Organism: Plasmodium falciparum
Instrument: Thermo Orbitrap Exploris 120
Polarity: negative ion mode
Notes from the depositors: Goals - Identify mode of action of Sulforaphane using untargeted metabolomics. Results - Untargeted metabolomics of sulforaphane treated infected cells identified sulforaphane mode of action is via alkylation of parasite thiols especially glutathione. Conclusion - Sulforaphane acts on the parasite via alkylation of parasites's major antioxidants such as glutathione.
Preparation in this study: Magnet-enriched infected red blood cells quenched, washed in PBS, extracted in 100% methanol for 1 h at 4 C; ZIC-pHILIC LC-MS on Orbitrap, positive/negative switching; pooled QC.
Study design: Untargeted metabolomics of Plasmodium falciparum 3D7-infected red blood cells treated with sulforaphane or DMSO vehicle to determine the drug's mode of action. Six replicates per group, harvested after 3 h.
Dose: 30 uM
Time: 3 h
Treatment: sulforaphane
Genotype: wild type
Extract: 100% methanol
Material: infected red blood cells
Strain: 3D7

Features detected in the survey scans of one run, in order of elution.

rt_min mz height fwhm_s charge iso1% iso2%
12.95 752.767 9.7e4 29 - - -
12.95 73.976 9.5e4 60 - - -
12.95 957.682 8.8e4 11 - - -
12.97 860.047 6.0e5 56 - - -
12.97 866.716 2.7e5 49 - - -
12.97 931.191 2.5e5 32 - - -
12.97 256.927 2.1e5 41 - - -
12.97 746.755 1.8e5 46 - - -
12.97 335.398 9.9e4 30 - - -
12.97 867.218 9.4e4 12 - - -
12.97 892.697 9.0e4 8 - - -
12.97 901.381 7.8e4 14 - - -
12.97 129.017 7.0e4 12 - - -
12.98 719.764 3.2e5 41 - - -
12.98 896.036 1.9e5 24 - - -
12.98 792.742 1.9e5 33 - - -
12.98 704.106 1.6e5 16 - - -
12.98 164.978 1.2e5 38 - - -
12.98 888.040 1.1e5 53 - - -
12.98 203.987 1.1e5 29 - - -
12.98 814.236 8.3e4 13 2 78 -
13.00 754.082 6.5e5 56 - - -
13.00 732.426 1.9e5 6 - - -
13.00 176.976 8.4e4 9 - - -
13.00 388.887 8.1e4 8 - - -
13.00 140.982 6.8e4 10 - - -
13.01 979.342 3.2e5 47 - - -
13.01 228.939 2.9e5 37 - - -
13.01 696.772 2.6e5 54 - - -
13.01 724.774 1.4e5 25 - - -
13.01 803.404 1.4e5 6 - - -
13.01 864.744 1.2e5 44 - - -
13.01 928.717 9.1e4 10 - - -
13.01 71.013 8.0e4 15 - - -
13.01 750.263 7.9e4 6 - - -
13.01 698.273 7.7e4 6 - - -
13.01 810.405 7.5e4 12 - - -
13.03 696.779 2.4e5 6 - - -
13.03 759.760 1.3e5 35 - - -
13.03 1004.170 1.3e5 23 - - -
13.03 958.683 1.3e5 19 - - -
13.03 1002.001 1.1e5 31 - - -
13.03 167.961 6.8e4 16 - - -
13.04 950.685 5.1e5 55 - - -
13.04 830.737 1.8e5 7 - - -
13.04 1037.155 1.5e5 36 - - -
13.04 71.013 9.6e4 10 - - -
13.04 823.745 7.5e4 16 - - -
13.04 199.955 7.0e4 13 - - -
13.04 964.695 6.9e4 10 - - -
13.06 743.258 1.1e5 8 - - -
13.06 125.899 1.0e5 39 - - -
13.06 939.704 9.5e4 17 - - -
13.06 914.449 9.2e4 6 - - -
13.06 294.893 7.6e4 15 - - -
13.07 898.705 2.1e5 5 - - -
13.07 983.923 1.7e5 5 - - -
13.07 774.749 1.6e5 25 - - -
13.07 732.760 1.3e5 36 - - -
13.07 922.049 1.2e5 8 - - -
13.07 661.449 1.1e5 46 - - -
13.07 420.864 1.1e5 6 - - -
13.07 188.934 9.3e4 8 - - -
13.07 959.669 7.9e4 7 - - -
13.07 140.975 7.0e4 12 - - -
13.07 309.951 6.9e4 4 - - -
13.09 944.021 3.7e5 50 - - -
13.09 855.726 2.2e5 51 - - -
13.09 957.180 2.0e5 5 - - -
13.09 1015.332 9.3e4 24 - - -
13.09 726.777 8.2e4 14 - - -
13.09 907.391 7.6e4 10 - - -
13.09 178.051 7.3e4 7 - - -
13.10 116.929 6.7e5 5 - - -
13.10 194.906 3.7e5 6 - - -
13.10 107.934 1.3e5 77 - - -
13.10 116.072 1.1e5 155 - - -
13.10 676.112 8.2e4 10 - - -
13.10 1025.663 7.5e4 9 - - -
13.10 232.925 7.4e4 23 - - -
13.12 873.378 5.2e5 50 - - -
13.12 228.926 1.9e5 9 - - -
13.12 719.429 1.5e5 24 - - -
13.12 790.073 1.5e5 37 - - -
13.12 157.087 7.3e4 300 - - -
13.13 993.671 1.7e5 11 - - -
13.13 711.433 1.4e5 22 - - -
13.13 93.034 9.3e4 112 - - -
13.13 71.013 8.8e4 15 - - -
13.13 836.750 8.1e4 9 - - -
13.15 105.936 2.3e5 47 - - -
13.16 874.047 1.6e5 39 - - -
13.16 823.411 1.6e5 37 - - -
13.18 967.431 7.9e4 11 - - -
13.19 992.688 8.0e4 6 - - -
13.21 898.205 1.9e5 57 - - -
13.21 979.676 1.6e5 48 - - -
13.21 958.683 1.1e5 9 - - -
13.21 795.416 1.0e5 15 - - -
13.22 803.069 1.9e5 26 - - -
13.22 808.723 1.5e5 15 - - -
13.22 122.970 1.1e5 10 - - -
13.22 914.689 8.9e4 37 - - -
13.22 697.439 7.1e4 11 - - -
13.24 247.057 8.5e4 9 - - -
13.24 985.331 7.7e4 27 - - -
13.25 966.011 4.2e5 48 - - -
13.25 879.398 9.5e4 26 - - -
13.25 1010.414 7.2e4 14 - - -
13.27 914.720 1.1e5 9 - - -
13.27 697.105 1.0e5 4 - - -
13.27 718.269 7.7e4 24 - - -
13.27 957.431 7.3e4 12 - - -
13.28 706.780 8.3e4 34 - - -
13.28 93.020 7.6e4 9 - - -
13.28 907.392 7.1e4 15 - - -
13.30 1020.654 9.7e4 29 - - -
13.30 957.368 8.3e4 12 - - -
13.30 866.058 7.5e4 14 - - -
13.31 648.118 1.8e5 36 - - -
13.31 91.030 6.9e4 26 - - -
13.31 767.736 6.6e4 8 - - -
13.33 676.111 7.5e4 16 - - -
13.34 926.683 9.8e4 33 - - -
13.34 950.009 8.7e4 31 - - -
13.36 900.065 7.8e4 7 - - -
13.36 661.448 7.3e4 15 - - -
13.38 769.770 7.0e4 12 - - -
13.39 998.662 9.4e4 32 - - -
13.39 901.380 7.0e4 11 - - -
13.41 123.902 3.4e5 25 - - -
13.41 928.019 1.2e5 9 - - -
13.41 1012.652 7.7e4 4 - - -
13.42 125.900 1.3e5 24 - - -
13.42 96.009 1.0e5 77 - - -
13.44 680.768 9.6e4 30 - - -
13.45 822.054 1.2e5 30 - - -
13.45 92.022 7.2e4 32 - - -
13.47 74.991 1.2e5 76 - - -
13.47 879.366 1.0e5 44 - - -
13.47 844.045 1.0e5 17 - - -
13.47 959.668 9.4e4 24 - - -
13.48 892.698 9.4e4 32 - - -
13.51 694.757 2.1e5 25 1 23 -
13.51 751.411 1.3e5 13 - - -
13.51 696.777 1.3e5 7 - - -
13.51 906.687 1.0e5 23 1 41 -
13.53 661.772 2.0e5 19 1 32 -
13.54 588.794 2.1e5 23 - - -
13.54 555.808 2.0e5 25 - - -
13.54 820.717 1.2e5 37 - - -
13.54 667.438 7.1e4 29 - - -
13.56 747.740 1.9e5 27 - - -
13.56 608.790 1.5e5 20 - - -
13.56 290.968 1.0e5 12 - - -
13.56 462.849 6.8e4 18 - - -
13.57 641.776 2.6e5 28 - - -
13.57 323.883 1.3e5 17 - - -
13.57 767.736 1.1e5 17 1 49 -
13.57 568.814 7.0e4 16 - - -
13.59 800.722 2.0e5 22 - - -
13.59 670.755 1.9e5 23 - - -
13.59 564.791 1.8e5 17 - - -
13.59 482.829 1.4e5 17 - - -
13.59 515.831 8.5e4 23 - - -
13.59 736.746 7.8e4 26 - - -
13.59 548.817 7.6e4 17 - - -
13.60 376.865 3.5e5 18 - - -
13.60 396.861 3.0e5 20 - - -
13.60 373.885 8.3e4 16 - - -
13.60 384.876 7.9e4 28 - - -
13.60 409.867 7.0e4 19 - - -
13.62 429.847 1.2e5 28 - - -
13.62 542.810 6.8e4 13 - - -
13.64 449.843 2.2e5 26 - - -
13.64 305.216 1.6e5 52 - - -
13.64 458.826 1.2e5 19 - - -
13.64 115.004 1.0e5 27 - - -
13.64 860.699 8.9e4 17 - - -
13.65 336.889 8.8e4 15 - - -
13.65 356.885 7.4e4 23 - - -
13.67 630.783 1.5e5 25 - - -
13.67 966.662 9.5e4 15 - - -
13.67 683.763 8.9e4 14 - - -
13.67 842.710 7.0e4 16 - - -
13.68 650.776 8.7e4 12 - - -
13.68 756.740 6.8e4 16 - - -
13.70 604.070 2.1e5 13 1 22 -
13.70 544.812 1.0e5 11 - - -
13.70 703.758 6.8e4 16 - - -
13.71 365.869 1.3e5 12 - - -
13.71 354.061 1.2e5 11 - - -
13.71 577.799 1.1e5 20 - - -
13.71 332.883 1.0e5 13 - - -
13.71 597.794 8.9e4 16 - - -
13.71 524.815 7.9e4 11 - - -
13.73 418.851 1.7e5 10 - - -
13.73 471.833 1.1e5 13 - - -
13.73 312.887 1.1e5 12 - - -
13.73 438.847 8.0e4 13 - - -
